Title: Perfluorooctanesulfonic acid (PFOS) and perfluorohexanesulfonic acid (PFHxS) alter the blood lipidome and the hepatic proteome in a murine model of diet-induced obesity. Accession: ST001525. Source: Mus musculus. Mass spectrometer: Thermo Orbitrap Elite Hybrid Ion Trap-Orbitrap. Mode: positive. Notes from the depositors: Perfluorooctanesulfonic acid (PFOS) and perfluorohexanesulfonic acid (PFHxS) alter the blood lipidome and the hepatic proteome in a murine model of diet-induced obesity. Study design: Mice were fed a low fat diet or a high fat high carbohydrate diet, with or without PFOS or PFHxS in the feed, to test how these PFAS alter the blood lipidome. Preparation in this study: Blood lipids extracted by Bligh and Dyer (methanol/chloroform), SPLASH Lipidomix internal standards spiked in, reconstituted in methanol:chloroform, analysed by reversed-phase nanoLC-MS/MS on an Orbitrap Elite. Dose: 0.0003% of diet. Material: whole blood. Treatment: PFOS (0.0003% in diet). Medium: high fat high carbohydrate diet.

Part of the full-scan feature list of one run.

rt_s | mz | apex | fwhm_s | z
2627 | 429.648 | 8.4e2 | 105 | -
2629 | 354.682 | 1.5e3 | 34 | -
2629 | 355.544 | 1.2e3 | 73 | -
2629 | 355.591 | 9.1e2 | 9 | -
2629 | 354.348 | 9.0e2 | 63 | -
2629 | 354.549 | 7.7e2 | 16 | -
2632 | 354.675 | 1.5e3 | 22 | -
2632 | 429.608 | 8.8e2 | 18 | -
2632 | 428.569 | 8.3e2 | 18 | -
2633 | 355.391 | 8.5e2 | 54 | -
2635 | 766.155 | 6.4e3 | 14 | -
2635 | 685.186 | 5.4e3 | 10 | 1
2635 | 1080.261 | 4.0e3 | 21 | 1
2635 | 1334.344 | 3.3e3 | 121 | -
2635 | 1299.318 | 3.2e3 | 16 | -
2635 | 1336.342 | 3.0e3 | 164 | -
2635 | 611.166 | 2.4e3 | 10 | -
2635 | 840.174 | 1.2e3 | 101 | -
2635 | 705.188 | 1.1e3 | 36 | -
2635 | 1133.269 | 1.0e3 | 54 | -
2635 | 428.522 | 8.9e2 | 29 | -
2635 | 1076.304 | 8.5e2 | 41 | -
2643 | 463.130 | 4.4e3 | 30 | 1
2646 | 724.142 | 7.1e2 | 19 | -
2648 | 429.653 | 8.5e2 | 36 | -
2648 | 355.493 | 7.6e2 | 23 | -
2648 | 429.426 | 7.0e2 | 49 | -
2652 | 449.121 | 9.5e2 | 53 | -
2652 | 419.038 | 8.0e2 | 54 | -
2652 | 429.523 | 7.3e2 | 81 | -
2655 | 397.274 | 1.4e3 | 17 | -
2655 | 354.637 | 1.1e3 | 111 | -
2655 | 355.536 | 8.9e2 | 35 | -
2655 | 355.477 | 8.3e2 | 73 | -
2655 | 354.596 | 7.4e2 | 26 | -
2655 | 354.611 | 7.4e2 | 43 | -
2655 | 429.597 | 7.0e2 | 17 | -
2658 | 355.499 | 1.1e3 | 40 | -
2663 | 611.167 | 4.7e3 | 17 | -
2663 | 363.250 | 3.6e3 | 17 | -
2663 | 987.210 | 7.3e2 | 36 | -
2667 | 579.123 | 6.5e3 | 131 | -
2667 | 354.689 | 9.8e2 | 37 | -
2667 | 581.121 | 9.0e2 | 35 | -
2667 | 355.325 | 8.6e2 | 31 | -
2667 | 355.436 | 8.2e2 | 78 | -
2667 | 354.709 | 7.7e2 | 46 | -
2667 | 355.555 | 7.4e2 | 29 | -
2670 | 389.112 | 3.3e3 | 26 | 1
2670 | 354.760 | 7.4e2 | 20 | -
2673 | 649.123 | 1.8e3 | 23 | -
2673 | 355.505 | 1.3e3 | 98 | -
2673 | 354.683 | 1.3e3 | 27 | -
2673 | 354.633 | 1.0e3 | 43 | -
2673 | 354.770 | 9.8e2 | 49 | -
2673 | 355.369 | 9.5e2 | 43 | -
2673 | 354.741 | 9.1e2 | 11 | -
2673 | 355.397 | 8.7e2 | 46 | -
2673 | 618.122 | 8.2e2 | 23 | -
2673 | 355.383 | 8.1e2 | 24 | -
2673 | 355.599 | 7.1e2 | 109 | -
2673 | 1374.337 | 7.0e2 | 46 | -
2675 | 354.807 | 1.1e3 | 68 | -
2675 | 354.577 | 8.4e2 | 16 | -
2675 | 354.702 | 8.2e2 | 42 | -
2675 | 821.208 | 6.9e2 | 51 | -
2679 | 393.297 | 2.6e3 | 62 | -
2682 | 801.180 | 2.9e3 | 122 | -
2682 | 853.248 | 1.9e3 | 39 | 1
2682 | 354.667 | 9.1e2 | 55 | -
2682 | 371.315 | 8.5e2 | 16 | -
2687 | 850.249 | 6.5e3 | 72 | 1
2687 | 354.347 | 1.4e3 | 18 | -
2687 | 784.583 | 1.3e3 | 114 | -
2687 | 365.266 | 1.3e3 | 15 | -
2687 | 839.173 | 1.2e3 | 94 | -
2687 | 429.630 | 7.8e2 | 37 | -
2687 | 429.494 | 6.9e2 | 65 | -
2690 | 857.183 | 4.1e3 | 38 | 1
2690 | 593.596 | 1.6e3 | 63 | 1
2690 | 429.607 | 1.1e3 | 25 | -
2690 | 785.184 | 8.5e2 | 47 | -
2690 | 771.077 | 8.4e2 | 30 | -
2690 | 428.587 | 8.3e2 | 38 | -
2690 | 443.068 | 8.2e2 | 86 | -
2690 | 429.459 | 8.1e2 | 31 | -
2690 | 369.972 | 8.1e2 | 107 | -
2690 | 428.483 | 7.6e2 | 26 | -
2690 | 656.121 | 7.1e2 | 140 | -
2693 | 369.086 | 6.7e3 | 52 | 1
2693 | 639.627 | 5.3e3 | 65 | -
2693 | 565.565 | 3.5e3 | 111 | 1
2693 | 369.352 | 3.0e3 | 52 | -
2693 | 429.743 | 9.7e2 | 95 | -
2693 | 429.661 | 8.8e2 | 37 | -
2693 | 803.178 | 7.4e2 | 16 | -
2693 | 411.133 | 7.1e2 | 21 | -
2695 | 982.275 | 9.2e2 | 68 | -
2695 | 853.227 | 8.8e2 | 55 | -
2695 | 471.135 | 8.1e2 | 31 | -
2695 | 911.236 | 7.7e2 | 97 | -
2695 | 457.120 | 7.7e2 | 47 | -
2695 | 402.021 | 7.2e2 | 44 | -
2699 | 908.237 | 2.5e3 | 71 | 1
2699 | 654.123 | 2.4e3 | 187 | -
2699 | 1150.322 | 2.1e3 | 71 | -
2699 | 469.117 | 2.0e3 | 34 | -
2699 | 693.115 | 1.8e3 | 74 | -
2699 | 1295.362 | 1.5e3 | 71 | 1
2699 | 1192.301 | 1.2e3 | 212 | -
2699 | 429.446 | 7.0e2 | 29 | -
2704 | 1072.305 | 2.4e3 | 152 | -
2704 | 429.634 | 1.3e3 | 30 | -
2704 | 1083.382 | 7.8e2 | 60 | -
2704 | 465.127 | 7.1e2 | 26 | -
2708 | 428.738 | 1.3e3 | 61 | -
2708 | 926.246 | 1.1e3 | 28 | -
2708 | 1054.295 | 9.4e2 | 109 | -
2708 | 928.246 | 8.5e2 | 34 | -
2708 | 400.005 | 8.0e2 | 24 | -
2708 | 428.548 | 7.7e2 | 26 | -
2713 | 690.194 | 8.2e2 | 53 | -
2713 | 626.038 | 7.3e2 | 107 | -
2716 | 693.152 | 2.4e3 | 59 | 1
2716 | 778.210 | 1.7e3 | 37 | 1
2716 | 354.347 | 1.3e3 | 105 | -
2716 | 705.130 | 1.0e3 | 94 | -
2716 | 429.618 | 9.0e2 | 49 | -
2716 | 428.693 | 8.8e2 | 85 | -
2716 | 429.595 | 8.8e2 | 30 | -
2716 | 428.569 | 8.1e2 | 23 | -
2716 | 370.355 | 7.9e2 | 57 | -
2719 | 875.179 | 1.3e3 | 85 | -
2719 | 876.179 | 1.2e3 | 163 | 1
2719 | 385.117 | 1.1e3 | 67 | -
2719 | 429.515 | 1.0e3 | 32 | -
2719 | 726.211 | 9.5e2 | 77 | -
2719 | 442.011 | 8.3e2 | 90 | -
2719 | 429.735 | 7.3e2 | 30 | -
2719 | 549.058 | 7.1e2 | 61 | -
2723 | 931.202 | 6.0e3 | 45 | 1
2723 | 1074.304 | 2.4e3 | 74 | 1
2723 | 467.101 | 1.8e3 | 116 | -
2723 | 513.143 | 1.3e3 | 31 | -
2723 | 416.073 | 1.2e3 | 27 | -
2723 | 541.120 | 1.1e3 | 113 | -
2723 | 1010.237 | 7.4e2 | 50 | -
2723 | 827.191 | 7.2e2 | 27 | -
2727 | 1077.260 | 9.4e3 | 30 | 1
2727 | 1226.299 | 8.4e3 | 30 | -
2727 | 1263.323 | 6.1e3 | 121 | -
2727 | 692.154 | 6.1e3 | 67 | -
2727 | 1299.316 | 3.8e3 | 30 | -
2727 | 913.192 | 3.7e3 | 91 | 1
2727 | 1229.297 | 3.6e3 | 30 | 1
2727 | 1302.316 | 3.2e3 | 30 | 1
2727 | 543.135 | 3.0e3 | 33 | 1
2727 | 677.175 | 1.4e3 | 74 | 1
2727 | 1157.276 | 1.4e3 | 29 | -
2727 | 536.164 | 1.3e3 | 80 | -
2727 | 1297.361 | 1.2e3 | 59 | 1
2727 | 989.209 | 1.1e3 | 19 | -
2727 | 1082.259 | 1.1e3 | 23 | -
2727 | 1374.337 | 9.9e2 | 19 | -
2727 | 971.244 | 9.5e2 | 55 | -
2727 | 1059.250 | 8.8e2 | 21 | 1
2727 | 1133.269 | 8.6e2 | 32 | -
2727 | 1131.313 | 7.3e2 | 21 | -
2729 | 354.337 | 1.9e3 | 101 | 1
2729 | 1096.257 | 1.9e3 | 197 | -
2729 | 713.090 | 1.6e3 | 65 | 1
2729 | 1266.320 | 1.0e3 | 77 | -
2729 | 1151.324 | 7.5e2 | 47 | -
2729 | 768.135 | 7.4e2 | 23 | -
2734 | 1117.283 | 4.6e3 | 81 | -
2734 | 483.133 | 4.2e3 | 75 | 1
2734 | 1073.306 | 2.4e3 | 81 | -
2734 | 538.143 | 1.4e3 | 53 | -
2734 | 413.267 | 1.3e3 | 111 | -
2734 | 358.048 | 1.2e3 | 36 | -
2734 | 596.167 | 1.1e3 | 51 | -
2734 | 433.046 | 9.3e2 | 15 | -
2734 | 771.077 | 7.4e2 | 47 | -
2734 | 428.647 | 7.4e2 | 13 | -
2737 | 1154.279 | 1.2e4 | 30 | 1
2737 | 1227.298 | 7.7e3 | 30 | 1
2737 | 1079.261 | 6.6e3 | 33 | -
2737 | 1225.298 | 6.4e3 | 30 | -
2737 | 1146.324 | 5.4e3 | 74 | 1
2737 | 653.123 | 4.4e3 | 190 | -
2737 | 1335.343 | 4.0e3 | 125 | -
2737 | 1264.322 | 3.9e3 | 120 | -
2737 | 1300.318 | 3.7e3 | 30 | 1
2737 | 1221.344 | 2.6e3 | 74 | 1
2737 | 576.159 | 2.4e3 | 24 | -
2737 | 1128.313 | 1.4e3 | 74 | 1
2737 | 562.144 | 1.4e3 | 27 | -
2737 | 987.210 | 1.3e3 | 60 | -
2737 | 1098.256 | 1.2e3 | 136 | -
2737 | 1023.215 | 1.2e3 | 123 | 1
2737 | 1134.270 | 1.2e3 | 72 | -
2737 | 1375.336 | 1.1e3 | 19 | 1
2737 | 1294.361 | 9.9e2 | 99 | -
2737 | 694.116 | 9.3e2 | 107 | -
2737 | 839.194 | 8.4e2 | 13 | -
2737 | 1055.295 | 8.3e2 | 88 | 1
2737 | 1084.380 | 7.5e2 | 53 | -
2737 | 985.232 | 7.3e2 | 23 | -
2740 | 1333.343 | 2.6e3 | 122 | -
2740 | 1076.304 | 7.3e2 | 67 | -
2742 | 429.540 | 9.9e2 | 95 | -
2746 | 429.531 | 9.8e2 | 85 | -
2749 | 428.716 | 1.0e3 | 17 | -
2749 | 428.551 | 7.1e2 | 35 | -
2751 | 355.332 | 1.1e3 | 51 | -
2751 | 428.607 | 1.0e3 | 47 | -
2751 | 429.499 | 1.0e3 | 33 | -
2751 | 355.491 | 8.9e2 | 59 | -
2751 | 354.671 | 8.3e2 | 27 | -
2754 | 450.114 | 1.1e3 | 26 | -
2754 | 429.736 | 1.0e3 | 30 | -
2754 | 429.720 | 9.4e2 | 28 | -
2754 | 428.639 | 9.2e2 | 34 | -
2754 | 411.133 | 9.1e2 | 66 | -
2754 | 429.637 | 8.0e2 | 28 | -
2754 | 355.451 | 7.9e2 | 34 | -
2754 | 354.612 | 7.4e2 | 21 | -
2754 | 354.696 | 7.4e2 | 42 | -
2754 | 428.481 | 7.2e2 | 21 | -
2759 | 428.651 | 1.7e3 | 19 | -
2759 | 429.651 | 1.4e3 | 34 | -
2759 | 355.551 | 1.3e3 | 27 | -
2759 | 419.038 | 1.3e3 | 30 | -
2759 | 428.626 | 1.3e3 | 14 | -
2759 | 690.195 | 1.1e3 | 47 | -
2759 | 465.127 | 1.1e3 | 38 | -
2759 | 699.056 | 1.0e3 | 115 | -
2759 | 429.764 | 1.0e3 | 47 | -
2759 | 787.108 | 9.8e2 | 42 | -
2759 | 428.456 | 9.5e2 | 34 | -
2759 | 428.663 | 9.0e2 | 42 | -
2759 | 354.587 | 8.8e2 | 33 | -
2759 | 355.532 | 8.7e2 | 34 | -
2759 | 609.988 | 8.7e2 | 65 | -
2759 | 355.485 | 8.7e2 | 28 | -
2759 | 428.539 | 8.3e2 | 56 | -
2759 | 354.621 | 8.3e2 | 40 | -
2759 | 355.380 | 8.3e2 | 47 | -
2759 | 444.104 | 8.0e2 | 79 | -
2759 | 428.673 | 7.7e2 | 46 | -
2763 | 428.569 | 1.2e3 | 33 | -
2763 | 354.677 | 1.1e3 | 71 | -
2763 | 429.661 | 1.1e3 | 51 | -
2763 | 429.595 | 1.1e3 | 85 | -
2763 | 428.559 | 8.6e2 | 47 | -
2763 | 355.458 | 8.5e2 | 30 | -
2763 | 429.513 | 8.3e2 | 27 | -
2763 | 428.705 | 8.2e2 | 103 | -
2763 | 355.500 | 8.1e2 | 28 | -
2763 | 354.756 | 7.1e2 | 29 | -
2763 | 429.776 | 7.0e2 | 19 | -
2763 | 428.596 | 7.0e2 | 61 | -
2765 | 367.336 | 3.7e3 | 82 | 1
2765 | 598.132 | 2.0e3 | 77 | -
2765 | 650.177 | 1.9e3 | 25 | -
2765 | 636.161 | 1.3e3 | 23 | -
2765 | 385.347 | 1.2e3 | 19 | -
2765 | 428.682 | 1.1e3 | 36 | -
2765 | 429.693 | 1.0e3 | 49 | -
2765 | 539.540 | 9.2e2 | 34 | -
2765 | 354.643 | 8.7e2 | 32 | -
2765 | 355.404 | 7.8e2 | 67 | -
2765 | 714.089 | 7.5e2 | 21 | -
2765 | 1056.293 | 7.5e2 | 19 | -
2765 | 428.526 | 7.4e2 | 41 | -
2765 | 354.749 | 7.3e2 | 33 | -
2765 | 549.057 | 7.1e2 | 38 | -
2765 | 471.135 | 6.9e2 | 43 | -
2770 | 427.923 | 3.7e3 | 27 | -
2770 | 620.115 | 2.5e3 | 50 | 1
2770 | 354.193 | 2.5e3 | 27 | -
2770 | 635.146 | 9.7e2 | 16 | -
2770 | 519.101 | 8.0e2 | 95 | -
2774 | 1081.258 | 1.1e3 | 46 | -
2774 | 827.191 | 7.7e2 | 26 | -
2776 | 527.158 | 2.4e3 | 50 | 1
2776 | 587.160 | 9.5e2 | 34 | -
2776 | 1303.315 | 8.2e2 | 31 | -
2776 | 1054.294 | 7.6e2 | 42 | -
2780 | 694.152 | 9.3e2 | 39 | -
2780 | 810.599 | 8.4e2 | 61 | -
2780 | 354.708 | 7.9e2 | 17 | -
2780 | 1157.274 | 7.0e2 | 23 | -
2782 | 355.530 | 9.5e2 | 33 | -
2782 | 355.523 | 8.9e2 | 49 | -
2782 | 735.571 | 7.2e2 | 30 | -
2783 | 1297.361 | 7.7e2 | 29 | -
2786 | 391.284 | 9.0e2 | 34 | -
2786 | 354.723 | 7.1e2 | 52 | -
2789 | 428.643 | 7.7e2 | 27 | -
2793 | 393.298 | 3.0e3 | 40 | -
2793 | 414.270 | 1.7e3 | 27 | -
2798 | 381.297 | 5.1e3 | 22 | 1
2800 | 429.580 | 9.1e2 | 63 | -
2805 | 355.479 | 9.4e2 | 44 | -
2809 | 428.439 | 1.3e3 | 19 | -
2809 | 354.584 | 1.1e3 | 46 | -
2809 | 355.557 | 8.2e2 | 27 | -
2811 | 746.189 | 1.4e3 | 19 | -
2811 | 428.477 | 1.0e3 | 19 | -
2815 | 417.040 | 6.3e3 | 45 | -
2815 | 428.519 | 1.9e3 | 53 | -
2815 | 428.721 | 1.6e3 | 64 | -
2815 | 429.518 | 1.4e3 | 36 | -
2815 | 428.577 | 1.3e3 | 39 | -
2815 | 354.642 | 1.3e3 | 46 | -
2815 | 355.375 | 1.2e3 | 39 | -
2815 | 785.129 | 1.0e3 | 30 | -
2815 | 419.038 | 9.9e2 | 40 | -
2815 | 355.495 | 9.6e2 | 55 | -
2815 | 558.151 | 9.0e2 | 54 | -
2815 | 430.575 | 7.7e2 | 27 | -
2820 | 875.198 | 1.2e4 | 31 | -
2820 | 427.923 | 5.3e3 | 36 | -
2820 | 429.669 | 2.2e3 | 38 | -
2820 | 414.057 | 2.2e3 | 35 | -
2820 | 389.112 | 1.8e3 | 32 | -
2820 | 428.513 | 1.8e3 | 48 | -
2820 | 1083.381 | 1.4e3 | 35 | -
2820 | 429.632 | 1.4e3 | 56 | -
2820 | 355.506 | 1.4e3 | 54 | -
2820 | 716.228 | 1.3e3 | 42 | -
2820 | 429.484 | 1.2e3 | 47 | -
2820 | 1130.313 | 1.1e3 | 200 | -
2820 | 801.160 | 1.1e3 | 26 | -
2820 | 1295.361 | 1.0e3 | 34 | -
2824 | 928.265 | 8.7e3 | 28 | 1
2824 | 612.161 | 7.8e3 | 54 | 1
2824 | 449.113 | 7.4e3 | 38 | 1
2824 | 851.250 | 4.4e3 | 27 | 1
2824 | 419.995 | 4.0e3 | 31 | -
2824 | 689.196 | 3.9e3 | 27 | -
2824 | 877.196 | 3.3e3 | 31 | -
2824 | 580.123 | 3.3e3 | 35 | 1
2824 | 360.067 | 2.5e3 | 48 | 1
2824 | 432.265 | 2.4e3 | 35 | -
2824 | 429.585 | 2.2e3 | 32 | -
2824 | 656.139 | 2.2e3 | 50 | -
2824 | 429.527 | 2.1e3 | 24 | -
2824 | 428.542 | 2.1e3 | 35 | -
2824 | 713.161 | 2.0e3 | 42 | -
2824 | 429.553 | 2.0e3 | 35 | -
2824 | 428.654 | 1.9e3 | 25 | -
2824 | 760.199 | 1.9e3 | 31 | 1
2824 | 429.615 | 1.9e3 | 33 | -
2824 | 1008.362 | 1.6e3 | 34 | 1
2824 | 698.217 | 1.6e3 | 28 | -
2824 | 429.506 | 1.6e3 | 55 | -
2824 | 981.276 | 1.6e3 | 33 | -
2824 | 429.778 | 1.5e3 | 26 | -
2824 | 1023.237 | 1.5e3 | 44 | -
2824 | 429.574 | 1.5e3 | 46 | -
2824 | 355.443 | 1.5e3 | 46 | -
2824 | 354.670 | 1.4e3 | 35 | -
2824 | 536.164 | 1.3e3 | 26 | -
2824 | 354.659 | 1.3e3 | 39 | -
2824 | 429.449 | 1.3e3 | 121 | -
2824 | 420.031 | 1.2e3 | 36 | -
2824 | 428.473 | 1.2e3 | 103 | -
2824 | 429.459 | 1.2e3 | 55 | -
2824 | 366.013 | 1.1e3 | 31 | -
2824 | 355.411 | 1.0e3 | 39 | -
2824 | 428.603 | 1.0e3 | 67 | -
2824 | 355.429 | 9.8e2 | 54 | -
2824 | 549.057 | 9.6e2 | 36 | -
2824 | 357.956 | 9.5e2 | 35 | -
2824 | 577.089 | 8.8e2 | 75 | -
2828 | 428.551 | 1.6e3 | 78 | -
2828 | 428.448 | 1.4e3 | 35 | -
2828 | 429.716 | 1.4e3 | 44 | -
2828 | 354.666 | 1.3e3 | 50 | -
2828 | 429.725 | 1.2e3 | 25 | -
2828 | 355.542 | 1.2e3 | 40 | -
2828 | 541.120 | 7.9e2 | 83 | -
2828 | 354.726 | 7.7e2 | 52 | -
2831 | 463.131 | 8.5e3 | 35 | 1
2831 | 723.141 | 3.1e3 | 38 | 1
2831 | 363.022 | 2.3e3 | 35 | -
2831 | 429.643 | 2.2e3 | 31 | -
2831 | 428.736 | 2.0e3 | 82 | -
2831 | 355.486 | 1.8e3 | 36 | -
2831 | 428.528 | 1.6e3 | 47 | -
2831 | 429.751 | 1.6e3 | 40 | -
2831 | 428.454 | 1.3e3 | 33 | -
2831 | 428.713 | 1.3e3 | 29 | -
2831 | 428.410 | 1.3e3 | 29 | -
2831 | 429.701 | 1.2e3 | 27 | -
2831 | 384.041 | 1.2e3 | 47 | -
2831 | 428.398 | 1.1e3 | 50 | -
2831 | 354.648 | 1.1e3 | 31 | -
